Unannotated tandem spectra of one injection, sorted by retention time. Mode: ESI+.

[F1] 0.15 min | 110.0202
<mz>105.0036 86.9930 100.0245 69.9346 87.9948 64.0674 68.9825 71.0341</mz>
<int>100 49 45 23 12 10 9 9</int>

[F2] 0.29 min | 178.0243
<mz>172.9526 154.9420 136.9313 72.0811 161.1080</mz>
<int>100 37 14 8 2</int>

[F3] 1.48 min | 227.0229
<mz>227.0232 56.9653 84.9594 182.9041 190.0486 194.9980 80.0647 118.0552 170.9971</mz>
<int>100 56 4 4 4 4 3 3 3</int>

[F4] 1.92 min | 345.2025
<mz>345.2018 228.1237 101.0599</mz>
<int>100 40 7</int>

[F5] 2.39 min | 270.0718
<mz>247.0560 270.0718 107.0493 229.0455 175.0350 185.0561 211.0357 252.0606 223.0287 265.0659 121.0648 58.0657</mz>
<int>100 43 34 15 6 5 5 2 2 2 2 2</int>

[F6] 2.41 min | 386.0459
<mz>194.0031 191.9878 55.9350 207.9827 90.9479 72.0812 211.9768 209.9981 225.9962 69.0235 59.9780</mz>
<int>100 42 38 11 9 8 7 7 7 5 4</int>

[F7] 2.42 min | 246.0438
<mz>241.0387 223.0282 56.9654 205.0179 242.0429 224.0320 204.9986</mz>
<int>100 96 25 6 5 4 3</int>

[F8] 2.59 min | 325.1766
<mz>325.1771 101.0600 225.1231 291.3484</mz>
<int>100 12 11 8</int>

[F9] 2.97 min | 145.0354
<mz>122.0194 118.0653 84.9599 121.9664 97.0078 104.0090 116.9974 145.0356 102.9703</mz>
<int>100 47 14 8 7 3 2 2 2</int>

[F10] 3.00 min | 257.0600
<mz>211.0282 140.0685 229.0387 56.9654 169.0173 187.0279 193.0174 151.0071 84.9600 116.9661 234.0440 211.0081 98.0611 179.0014 71.9523 212.0325 252.0565 82.9309</mz>
<int>100 77 71 59 12 6 5 5 5 5 4 4 4 3 3 3 3 3</int>

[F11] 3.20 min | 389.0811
<mz>250.0389 268.0494 56.9653 72.9601 389.0818 220.0284 232.0284 202.0178 204.0331 251.0422 363.1029 269.0530 208.0287 192.0341 236.0243 218.0137 201.0103 238.0386</mz>
<int>100 57 27 25 23 13 12 6 6 5 4 3 3 3 3 3 3 2</int>

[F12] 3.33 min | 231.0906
<mz>231.0908 213.0804 192.9113 84.9601 210.9227 56.9653 195.0696 174.9005 91.0004 128.9826</mz>
<int>100 46 21 16 6 4 4 3 3 3</int>

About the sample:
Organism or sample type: Homo sapiens
Instrument: Q Exactive
Extract: 80% methanol
Time: waking
Material: saliva
Title: SEED - Saliva Dataset
